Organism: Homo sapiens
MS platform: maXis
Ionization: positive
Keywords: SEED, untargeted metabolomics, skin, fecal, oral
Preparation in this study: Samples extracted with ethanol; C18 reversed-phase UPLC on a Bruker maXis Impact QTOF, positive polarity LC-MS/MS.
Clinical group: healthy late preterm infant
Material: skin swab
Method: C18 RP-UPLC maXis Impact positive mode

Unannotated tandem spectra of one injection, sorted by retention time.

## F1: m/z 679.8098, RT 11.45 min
strong (>30%): 337.105 365.139 438.290 467.311
medium (5-30%): 115.076 117.091 157.104 186.125 233.176 244.167 331.214 338.105 342.219 351.227 351.729 366.138 371.245 380.244 389.255 409.270 409.770 438.790 439.296 447.295 448.298 467.812 496.332 496.834 497.344 505.336 525.353 554.378 563.378 621.419 677.407 677.461

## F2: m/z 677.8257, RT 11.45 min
strong (>30%): 337.104 365.138
medium (5-30%): 117.091 157.102 175.132 186.126 233.180 313.195 322.200 338.115 342.219 351.228 366.142 371.243 380.247 380.750 389.253 400.269 409.269 409.768 438.292 438.793 447.295 448.299 467.310 467.812 496.333 496.832 497.335 505.337 525.352 525.854 554.370 563.382 583.885 621.419

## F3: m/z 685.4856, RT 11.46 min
strong (>30%): 117.093 175.136 313.203 351.226 371.241 380.248 389.253 409.267 438.290 438.792 447.293 467.306 467.816 496.330 496.833 505.337 525.354 525.858 554.376 563.377 621.424 679.462
medium (5-30%): 99.082 157.125 331.214 380.750 400.262 409.768 503.321 622.430 680.477

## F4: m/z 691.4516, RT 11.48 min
strong (>30%): 687.807 688.142
medium (5-30%): 687.471 688.477 688.813
weak (<5%): 99.079 158.123 174.072 191.026 207.022 209.029 247.053 249.066 307.105 365.153 367.144 389.257 423.197 539.281 563.375 621.421 679.456 687.135

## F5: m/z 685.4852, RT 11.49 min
strong (>30%): 351.228 371.244 380.246 389.251 409.269 438.288 438.789 447.295 467.309 496.332 505.333 525.354 554.373 563.377 621.421 679.461
medium (5-30%): 99.081 117.091 175.136 186.126 331.210 380.752 409.771 467.810 496.828 525.859 554.882 564.375 583.395 612.913 622.421 680.470

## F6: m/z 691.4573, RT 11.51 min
strong (>30%): 687.809 688.140 688.477
medium (5-30%): 174.074 249.065 365.142 679.460 687.146 687.468 688.810
weak (<5%): 175.136 190.903 203.096 232.116 261.142 307.105 505.338 563.377 621.416 655.355 657.359 689.437

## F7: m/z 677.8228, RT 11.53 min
strong (>30%): 337.105 365.138 409.268
medium (5-30%): 117.093 175.133 215.145 233.173 288.882 313.200 331.211 338.105 342.222 351.225 366.139 371.243 380.249 389.253 390.256 400.265 408.258 409.773 429.288 438.288 438.789 447.294 448.296 467.309 467.812 496.332 496.831 505.337 525.352 554.371 563.375 583.392 621.425

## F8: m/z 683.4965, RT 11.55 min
strong (>30%): 117.093 186.124 331.211 337.105 342.222 351.227 365.139 366.141 371.240 380.251 380.747 389.253 409.268 409.772 429.285 438.290 438.793 447.295 448.297 467.312 467.814 496.331 496.831 505.333 525.357 525.856 554.372 554.875 563.380 621.418 679.463 680.471
medium (5-30%): 175.132 468.312 564.376 583.398

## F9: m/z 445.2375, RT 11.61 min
strong (>30%): 443.335
medium (5-30%): 179.069 315.095 389.169 399.233 445.237

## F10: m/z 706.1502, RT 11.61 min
strong (>30%): 365.138 706.149
medium (5-30%): 366.142 380.246 409.268 438.289 447.295
weak (<5%): 467.814

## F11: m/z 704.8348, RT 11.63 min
strong (>30%): 365.139
medium (5-30%): 99.079 366.142 389.241 409.267 438.291 447.307 467.309 505.336
weak (<5%): 175.134 496.328

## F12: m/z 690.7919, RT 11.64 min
strong (>30%): 687.138 687.473 687.805
medium (5-30%): 686.806 688.141 688.474
weak (<5%): 189.012 249.066 365.147 687.728 688.814

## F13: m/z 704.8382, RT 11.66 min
strong (>30%): 365.138
medium (5-30%): 117.092 313.194 366.145 371.241 389.257 409.770 438.288 438.797 447.295 505.336 563.377 621.423 679.450 680.474
weak (<5%): 175.137 467.308 467.804 468.315 496.333 496.820 525.871 554.370

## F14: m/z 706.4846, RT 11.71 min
strong (>30%): 706.486
medium (5-30%): 365.137
weak (<5%): 157.105 175.131 186.123 215.150 233.178 313.199 331.212 351.226 351.729 366.140 371.240 380.246 389.256 409.270 409.769 429.283 438.290 447.292 467.313 467.809 496.333 496.828 503.315 505.337 525.346 525.854 554.372 554.870 563.379 621.408 679.460 680.474

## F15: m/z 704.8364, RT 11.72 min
strong (>30%): 365.138
medium (5-30%): 99.079 157.107 186.127 215.147 233.174 313.195 331.211 351.227 366.139 380.247 380.750 381.250 389.248 409.267 409.772 438.287 438.791 447.295 467.310 496.329 496.829 505.336 525.352 525.852 554.365 563.380 564.380 583.398 621.418 679.463 680.471

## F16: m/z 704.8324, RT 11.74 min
strong (>30%): 365.138 389.253 409.264 438.290 467.312 496.331
medium (5-30%): 117.091 175.132 186.124 313.199 342.218 351.219 366.144 380.245 380.749 409.772 410.268 429.282 438.792 447.290 467.811 496.833 505.335 525.357 525.852 554.377 554.875 563.371 583.396 621.425 622.425 679.465 680.464

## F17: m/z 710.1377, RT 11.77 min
strong (>30%): 706.484 706.819 707.154
medium (5-30%): 365.136 706.151 707.489 707.818
weak (<5%): 366.141

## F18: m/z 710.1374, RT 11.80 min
strong (>30%): 706.485 706.818 707.153
medium (5-30%): 365.137 706.149 707.487 707.818
weak (<5%): 366.139

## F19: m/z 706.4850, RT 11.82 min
strong (>30%): 706.485
medium (5-30%): 365.138
weak (<5%): 117.093 157.104 313.201 331.211 351.229 351.725 366.146 371.243 380.247 389.252 400.263 409.270 409.771 438.288 438.788 447.294 467.310 467.812 496.330 496.830 505.335 525.352 525.858 554.371 554.875 563.376 583.394 583.900 621.421 679.463 680.461

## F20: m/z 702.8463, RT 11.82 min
strong (>30%): 186.124 365.139 380.246 380.751 389.254 409.269 409.770 438.290 438.792 447.295 467.311 467.813 496.327 496.836 505.336 525.352 525.847 554.373 563.373 621.419 679.462
medium (5-30%): 117.091 157.108 175.135 215.147 313.198 331.209 351.226 371.242 400.265 439.289 448.295 583.398 583.901 680.465

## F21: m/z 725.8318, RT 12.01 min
strong (>30%): 725.830
weak (<5%): 215.145 389.246 467.305 467.810 496.335 525.355 554.879 564.383 621.411 679.458 723.484 723.827 724.190

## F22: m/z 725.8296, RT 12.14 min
strong (>30%): 725.830
weak (<5%): 313.199 351.224 380.248 409.268 438.286 438.792 447.294 467.307 467.801 496.332 505.338 525.833 612.908 621.424 679.462 724.257

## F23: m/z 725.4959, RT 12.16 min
strong (>30%): 725.495
weak (<5%): 184.895 216.925 226.948 320.863 351.227 438.282 438.794 467.308 496.330 525.851 554.368 583.401 679.448 706.481 706.545

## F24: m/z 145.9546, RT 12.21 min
strong (>30%): 116.972 118.967 121.967
medium (5-30%): 57.937 59.931 62.930 95.048 95.952 102.957 105.035 117.959 117.975 118.946 119.969 120.964 122.967 123.966 126.966 128.962 132.068

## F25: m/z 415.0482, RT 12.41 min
strong (>30%): 149.060
medium (5-30%): 105.034 150.064 150.985 168.994 195.010 212.985 230.995 239.000 265.019 283.027 284.033
weak (<5%): 194.977 220.990 240.001 266.028

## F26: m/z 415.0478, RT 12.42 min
strong (>30%): 149.060
medium (5-30%): 105.033 150.062 150.983 195.009 212.984 239.001 265.015 283.026
weak (<5%): 106.037 168.995 177.000 194.973 204.970 220.990 230.996 257.011 266.996 281.033 284.029 415.053
